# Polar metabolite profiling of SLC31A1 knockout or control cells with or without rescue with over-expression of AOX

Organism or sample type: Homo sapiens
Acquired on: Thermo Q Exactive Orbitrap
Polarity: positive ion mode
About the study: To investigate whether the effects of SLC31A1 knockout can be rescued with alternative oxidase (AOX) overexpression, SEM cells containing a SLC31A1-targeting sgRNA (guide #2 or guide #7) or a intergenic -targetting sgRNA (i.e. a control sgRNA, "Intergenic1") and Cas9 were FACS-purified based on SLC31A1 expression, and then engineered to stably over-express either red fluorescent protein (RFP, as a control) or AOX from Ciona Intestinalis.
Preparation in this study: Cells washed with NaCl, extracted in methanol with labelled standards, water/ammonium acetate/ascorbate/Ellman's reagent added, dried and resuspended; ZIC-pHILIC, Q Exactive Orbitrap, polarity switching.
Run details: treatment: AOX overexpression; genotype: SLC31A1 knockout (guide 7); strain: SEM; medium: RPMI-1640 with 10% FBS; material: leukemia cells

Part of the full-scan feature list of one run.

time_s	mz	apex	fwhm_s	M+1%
696	409.097	2.6e5	55	-
696	449.089	1.2e5	61	-
696	490.140	1.2e5	34	-
696	349.075	8.6e4	146	-
696	343.065	7.1e4	20	-
696	355.065	6.0e4	122	-
696	616.159	5.5e4	12	-
696	476.078	3.8e4	9	-
696	411.076	3.1e4	20	-
696	160.133	2.7e4	18	-
698	630.147	4.3e4	37	-
698	475.083	3.6e4	18	-
698	392.091	2.7e4	9	-
699	619.162	3.3e5	15	25
699	337.076	7.5e4	97	-
701	263.087	3.3e5	15	9
701	830.422	6.3e4	5	-
701	706.650	5.8e4	31	-
701	142.939	5.0e4	9	-
701	331.001	3.0e4	34	-
701	399.053	2.9e4	17	-
701	274.056	2.7e4	8	-
702	411.112	3.1e5	21	10
702	312.092	2.7e5	17	10
702	486.108	1.7e5	18	24
702	249.072	1.7e5	14	-
702	340.123	1.4e5	15	-
702	245.077	1.2e5	15	-
702	183.029	1.1e5	17	-
702	277.055	1.0e5	20	-
702	332.974	6.0e4	21	-
702	491.064	5.5e4	21	-
702	514.121	4.8e4	35	-
702	410.101	3.7e4	32	-
702	333.021	3.2e4	9	-
702	213.016	2.6e4	11	-
704	384.076	3.5e5	18	14
704	532.132	8.1e4	28	-
704	208.093	6.5e4	34	-
704	302.050	5.7e4	35	-
704	215.081	4.3e4	15	-
705	164.103	3.0e5	57	-
705	389.032	1.1e5	29	-
705	97.028	6.3e4	17	-
705	370.077	5.1e4	28	-
705	280.066	4.4e4	14	-
705	397.097	3.4e4	40	-
705	128.071	3.1e4	245	-
705	178.036	2.8e4	23	-
707	502.002	8.2e4	17	-
707	481.987	3.4e4	12	-
707	487.995	3.3e4	14	-
707	142.123	3.2e4	365	-
707	294.227	2.7e4	21	-
708	152.056	3.6e5	18	-
708	466.012	3.4e5	18	13
708	356.081	2.5e5	31	-
708	507.026	1.1e5	17	33
708	484.975	9.1e4	15	-
708	427.107	6.5e4	54	-
708	547.973	5.1e4	14	-
708	887.049	4.7e4	11	-
708	546.131	2.9e4	24	-
708	525.981	2.8e4	12	-
708	538.141	2.7e4	12	-
710	993.301	1.5e5	29	33
710	292.982	6.3e4	9	-
710	522.009	5.6e4	17	-
710	441.101	4.9e4	18	-
710	710.645	4.5e4	35	-
710	176.995	4.4e4	11	-
710	823.591	4.1e4	40	-
710	301.066	4.0e4	17	-
710	401.102	3.9e4	9	-
710	152.092	3.9e4	20	-
710	823.424	3.8e4	11	-
710	646.142	3.6e4	64	-
710	185.165	3.1e4	26	-
711	188.176	2.5e5	61	-
711	710.359	1.8e5	26	-
711	370.096	1.2e5	18	-
711	315.067	1.0e5	18	-
711	310.008	8.4e4	12	-
711	516.120	6.9e4	95	-
711	706.507	5.5e4	18	-
711	621.189	4.6e4	41	-
711	506.942	3.5e4	11	-
711	406.058	3.4e4	21	-
711	205.155	3.0e4	9	-
711	256.176	2.7e4	15	-
711	193.134	2.6e4	20	-
713	297.056	2.4e5	15	18
713	363.066	2.0e5	12	-
713	256.030	1.0e5	17	-
713	827.751	9.9e4	26	-
713	455.023	8.4e4	12	-
713	993.102	6.6e4	8	96
713	274.041	5.0e4	15	-
713	485.090	4.9e4	83	-
713	175.181	4.1e4	44	-
713	285.155	4.1e4	43	-
713	207.062	3.8e4	17	-
713	567.116	3.4e4	112	-
713	521.075	3.1e4	83	-
713	236.998	3.1e4	8	-
713	266.134	3.1e4	15	-
713	333.086	3.0e4	28	-
713	421.097	2.8e4	23	-
713	89.071	2.7e4	17	-
715	828.086	2.5e5	28	88
715	993.502	1.5e5	34	-
715	993.903	1.1e5	41	-
715	215.016	9.0e4	14	-
715	830.504	8.3e4	14	-
715	194.085	7.2e4	31	-
715	830.756	5.5e4	15	-
715	905.913	4.1e4	18	-
715	304.023	3.7e4	20	-
715	284.991	3.0e4	14	-
716	709.930	3.3e5	40	-
716	710.216	2.7e5	18	-
716	317.049	2.5e5	31	15
716	827.919	2.0e5	28	112
716	157.170	1.5e5	114	-
716	993.703	1.4e5	34	-
716	352.086	7.5e4	28	-
716	621.565	6.3e4	51	-
716	345.050	5.9e4	21	-
716	830.671	5.6e4	37	-
716	160.076	5.5e4	101	-
716	335.060	4.6e4	37	-
716	240.142	3.6e4	77	-
716	636.158	2.9e4	15	-
718	357.042	2.0e5	24	14
718	710.502	9.7e4	18	-
718	621.314	9.6e4	26	-
718	621.439	9.1e4	8	-
718	585.127	7.3e4	23	-
718	362.082	4.7e4	11	-
718	482.114	4.1e4	77	-
718	507.054	4.1e4	24	-
718	322.992	3.5e4	14	-
718	473.131	3.1e4	9	-
718	473.090	3.0e4	44	-
718	415.084	2.9e4	28	-
718	189.179	2.9e4	9	-
718	315.033	2.8e4	21	-
719	710.073	3.2e5	41	-
719	709.786	2.5e5	40	-
719	398.994	1.1e5	15	-
719	709.643	1.1e5	24	-
719	529.082	7.1e4	32	-
719	243.965	6.2e4	21	-
719	269.029	5.8e4	28	-
719	341.002	5.5e4	20	-
719	308.090	4.8e4	69	-
719	475.107	4.0e4	69	-
719	607.111	4.0e4	17	-
719	303.082	3.3e4	17	-
719	233.077	3.0e4	24	-
719	373.015	2.8e4	11	-
719	249.024	2.7e4	8	-
721	606.084	1.9e5	12	21
721	618.146	4.6e4	89	-
721	493.059	3.6e4	15	-
721	514.103	3.4e4	43	-
721	489.127	3.4e4	55	-
722	493.080	7.4e4	83	-
722	266.051	5.0e4	12	-
722	379.024	2.9e4	11	-
722	380.117	2.6e4	20	-
724	258.110	3.9e4	26	-
724	203.103	3.8e4	12	-
724	292.988	3.5e4	8	-
724	478.087	3.5e4	49	-
724	649.097	3.4e4	12	-
724	429.086	3.2e4	23	-
725	488.124	1.6e5	81	-
725	342.042	6.5e4	18	-
725	536.007	4.5e4	23	-
725	523.129	3.0e4	44	-
727	320.060	1.7e5	15	-
727	406.097	1.3e5	20	-
727	554.132	3.9e4	67	-
727	433.038	3.0e4	12	-
727	335.071	3.0e4	12	-
728	399.091	2.8e5	14	-
728	382.077	2.3e5	14	14
728	405.043	2.0e5	17	16
728	404.047	5.9e4	15	-
728	427.025	5.9e4	15	-
728	381.081	5.7e4	14	-
728	383.060	4.3e4	26	-
728	365.050	4.1e4	14	-
728	421.018	3.3e4	9	-
730	463.071	2.0e5	17	17
730	468.097	6.3e4	60	-
730	483.991	5.4e4	23	-
730	621.690	4.3e4	11	-
730	347.040	3.5e4	6	-
730	387.033	3.2e4	18	-
730	159.040	2.9e4	6	-
731	485.053	1.7e5	17	19
731	489.086	4.6e4	68	-
731	578.134	4.2e4	20	-
731	289.066	4.1e4	9	-
731	136.039	3.3e4	45	-
731	288.082	3.2e4	8	-
731	393.065	3.0e4	41	-
731	430.118	2.6e4	12	-
733	344.048	9.0e4	12	-
733	351.150	8.0e4	11	-
733	423.016	6.3e4	14	-
733	560.124	4.8e4	17	-
733	508.129	4.1e4	29	-
733	501.028	3.7e4	12	-
733	617.818	3.6e4	25	-
733	539.121	3.4e4	34	-
733	200.165	3.1e4	269	-
733	351.055	2.6e4	11	-
734	407.042	3.9e5	17	14
734	321.044	4.0e4	51	-
734	429.023	3.1e4	17	-
734	732.180	2.9e4	29	-
734	537.109	2.8e4	44	-
736	618.195	4.5e4	11	-
736	386.109	3.6e4	29	-
736	367.049	3.5e4	23	-
736	500.124	3.4e4	91	-
738	189.160	1.7e5	17	-
738	830.671	3.7e4	11	-
738	519.097	3.6e4	80	-
738	531.098	3.6e4	68	-
739	397.086	1.2e5	28	24
739	601.123	7.3e4	37	-
739	433.059	5.2e4	48	-
739	396.091	4.1e4	26	-
739	160.133	3.0e4	269	-
739	444.378	2.9e4	137	-
739	706.221	2.7e4	15	-
739	460.203	2.7e4	29	-
741	450.087	4.8e4	25	-
741	630.148	4.1e4	20	-
741	402.043	3.2e4	26	-
741	595.112	2.9e4	65	-
741	491.103	2.9e4	65	-
741	418.097	2.5e4	31	-
742	327.032	3.4e4	31	-
742	186.076	2.5e4	17	-
744	424.101	2.3e5	12	14
744	511.091	3.9e4	49	-
745	541.104	3.3e4	22	-
745	577.100	2.6e4	63	-
747	369.248	1.2e5	20	-
747	475.069	9.6e4	45	36
747	405.064	4.5e4	38	-
747	429.063	4.1e4	88	-
747	409.058	3.5e4	34	-
747	198.185	2.5e4	244	-
747	406.058	2.5e4	23	-
747	256.175	2.5e4	283	-
747	607.111	2.5e4	62	-
748	116.071	3.1e5	25	-
748	453.087	9.3e4	35	-
748	498.109	7.6e4	74	-
748	115.087	6.5e4	22	-
748	433.038	5.1e4	32	-
748	423.076	4.6e4	57	-
748	540.101	3.5e4	29	-
748	549.109	3.5e4	114	-
748	589.100	3.2e4	60	-
748	70.065	2.9e4	51	-
748	635.103	2.9e4	17	-
750	445.097	6.8e4	22	-
750	463.121	5.1e4	11	-
750	445.058	4.6e4	66	-
750	612.136	3.8e4	49	-
750	156.138	3.0e4	319	-
751	446.094	2.6e5	17	17
751	384.113	7.3e4	15	-
751	377.011	4.7e4	15	-
751	651.189	3.9e4	9	-
751	429.086	3.8e4	22	-
751	473.031	3.4e4	29	-
751	370.252	2.5e4	14	-
753	339.054	3.1e5	15	15
753	427.086	5.9e4	35	-
753	451.049	5.8e4	26	-
753	411.053	4.8e4	17	-
753	143.082	3.3e4	146	-
754	385.037	1.1e5	18	-
754	380.081	7.7e4	20	-
754	230.113	5.1e4	45	-
754	345.043	3.6e4	20	-
754	451.071	2.6e4	85	-
756	363.055	1.9e5	17	12
756	406.097	1.4e5	23	-
756	456.097	5.1e4	28	-
756	539.087	3.8e4	40	-
756	405.026	3.8e4	18	-
756	401.010	3.0e4	11	-
756	557.129	2.6e4	29	-
758	231.097	2.1e5	6	-
758	249.108	2.0e5	9	-
758	278.086	9.5e4	8	-
758	408.112	9.0e4	18	-
758	551.126	6.9e4	20	-
758	213.087	5.4e4	14	-
758	377.031	5.1e4	17	-
758	171.077	4.4e4	14	-
758	434.128	3.8e4	18	-
758	214.071	3.2e4	18	-
758	186.076	2.8e4	136	-
758	166.086	2.7e4	272	-
759	396.076	6.1e4	15	-
759	158.118	2.7e4	330	-
761	534.131	1.0e5	29	-
761	386.995	9.0e4	17	-
761	598.067	4.8e4	12	-
761	533.114	3.9e4	45	-
761	469.097	2.9e4	18	-
761	313.018	2.8e4	11	-
761	139.087	2.7e4	138	-
762	331.029	1.6e5	17	16
762	394.096	7.0e4	15	-
762	503.064	6.7e4	38	-
762	405.008	4.8e4	15	-
762	530.116	2.8e4	28	-
764	393.003	1.0e5	20	-
765	347.071	2.1e5	12	-
765	600.139	4.7e4	97	-
765	416.082	3.4e4	34	-
765	387.053	3.2e4	48	-
767	442.084	7.4e4	14	-
767	535.093	3.5e4	48	-
768	276.993	3.2e4	11	-
768	369.053	3.0e4	12	-
768	557.072	2.9e4	79	-
770	161.129	3.2e5	22	-
771	520.105	1.1e5	19	-
771	528.119	3.1e4	57	-
771	827.752	2.8e4	9	-
773	144.102	1.2e5	25	-
773	398.072	3.4e4	25	-
774	556.142	3.3e4	25	-
774	348.055	3.0e4	29	-
776	368.081	3.7e4	39	-
776	295.040	2.5e4	12	-
778	830.587	3.2e4	15	-
779	361.037	2.1e5	17	12
779	356.081	1.5e5	17	17
779	172.982	7.6e4	19	-
779	455.080	5.9e4	12	-
779	457.058	3.9e4	29	-
781	339.055	1.6e5	15	14
781	284.197	4.6e4	174	-
782	101.071	3.6e5	122	-
782	391.047	4.7e4	19	-
782	386.092	3.1e4	17	-
784	255.097	3.0e4	63	-
784	425.083	2.7e4	62	-
784	678.124	2.6e4	14	-
785	234.982	9.8e4	20	-
787	373.037	3.4e4	43	-
788	988.583	4.8e4	20	-
788	988.701	3.5e4	20	-
790	343.026	8.9e4	20	-
790	203.103	7.3e4	74	-
790	988.524	4.4e4	11	-
791	338.071	1.6e5	17	-
791	365.008	2.6e4	28	-
793	411.052	2.9e4	19	-
795	406.097	7.0e4	15	-
798	347.071	1.1e5	14	-
798	552.120	4.3e4	23	-
799	988.877	4.3e4	22	-
799	388.022	3.9e4	15	-
801	276.071	2.1e5	11	13
801	286.055	1.5e5	11	13
801	380.129	4.4e4	12	-
801	339.102	3.8e4	11	-
801	441.134	3.8e4	11	-
801	322.096	3.7e4	11	-
801	166.050	3.7e4	17	-
801	425.139	3.4e4	12	-
801	100.087	3.2e4	53	-
801	176.034	3.1e4	11	-
801	156.029	2.8e4	20	-
801	660.171	2.7e4	9	-
801	687.104	2.5e4	8	-
802	194.045	2.1e5	12	11
802	366.039	1.8e5	15	12
802	212.055	1.6e5	11	-
802	258.061	9.5e4	12	-
802	385.072	6.3e4	12	27
802	654.128	3.9e4	19	-
802	240.051	3.8e4	11	-
802	362.029	3.7e4	11	-
802	407.054	3.5e4	11	-
802	348.072	2.9e4	15	-
